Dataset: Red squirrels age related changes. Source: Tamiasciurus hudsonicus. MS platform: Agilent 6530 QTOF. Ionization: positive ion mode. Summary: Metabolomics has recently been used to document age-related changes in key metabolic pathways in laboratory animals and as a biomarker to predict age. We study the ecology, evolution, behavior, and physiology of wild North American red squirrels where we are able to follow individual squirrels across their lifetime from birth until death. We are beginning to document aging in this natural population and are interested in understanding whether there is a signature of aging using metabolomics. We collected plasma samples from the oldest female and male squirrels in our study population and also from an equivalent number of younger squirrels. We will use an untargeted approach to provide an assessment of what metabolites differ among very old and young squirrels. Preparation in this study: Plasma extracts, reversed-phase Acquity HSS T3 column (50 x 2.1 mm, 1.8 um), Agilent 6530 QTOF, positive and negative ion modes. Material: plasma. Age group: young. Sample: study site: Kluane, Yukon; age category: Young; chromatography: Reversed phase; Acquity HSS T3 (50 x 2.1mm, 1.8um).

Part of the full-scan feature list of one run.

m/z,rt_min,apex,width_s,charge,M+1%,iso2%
836.552,24.55,3.9e3,3,2,91,-
768.573,24.56,1.2e4,6,1,44,-
772.584,24.56,1.1e4,4,-,-,-
433.763,24.56,2.7e3,7,-,-,-
730.573,24.56,2.5e3,4,-,-,-
768.569,24.56,1.1e4,5,1,47,-
815.558,24.56,1.0e4,4,2,82,-
824.543,24.56,5.2e3,5,2,92,-
800.038,24.56,2.4e3,7,2,99,-
791.049,24.57,3.2e3,7,-,-,-
805.059,24.61,4.5e3,7,-,-,-
812.045,24.61,2.8e3,5,-,-,-
504.346,24.62,1.2e4,9,1,31,8
812.549,24.62,1.2e4,6,2,68,-
790.572,24.62,9.6e3,6,-,-,-
420.756,24.62,6.3e3,8,2,51,-
886.512,24.62,2.7e3,7,-,-,-
765.526,24.62,2.6e3,3,-,-,-
431.389,24.63,1.1e4,4,1,30,-
430.380,24.63,5.9e3,3,-,-,-
617.279,24.63,5.8e3,10,1,41,-
764.526,24.63,5.6e3,4,1,49,-
339.167,24.63,3.7e3,11,1,22,20
421.755,24.63,2.8e3,8,2,50,-
868.540,24.63,2.6e3,7,1,57,-
168.982,24.64,1.4e4,5,1,16,-
99.969,24.64,6.4e3,5,-,-,-
748.535,24.64,6.3e3,4,1,47,-
419.756,24.64,4.2e3,7,2,65,-
859.602,24.64,2.7e3,10,-,-,-
84.960,24.65,1.3e4,4,-,-,-
385.281,24.65,1.1e4,3,2,47,-
145.954,24.65,7.3e3,5,-,-,-
141.959,24.65,7.2e3,4,-,-,-
777.069,24.65,6.7e3,4,2,102,-
842.566,24.65,5.9e3,4,1,45,-
140.995,24.65,5.4e3,5,-,-,-
127.957,24.65,3.3e3,5,-,-,-
116.986,24.65,3.2e3,4,-,-,-
101.965,24.65,2.7e3,4,-,-,-
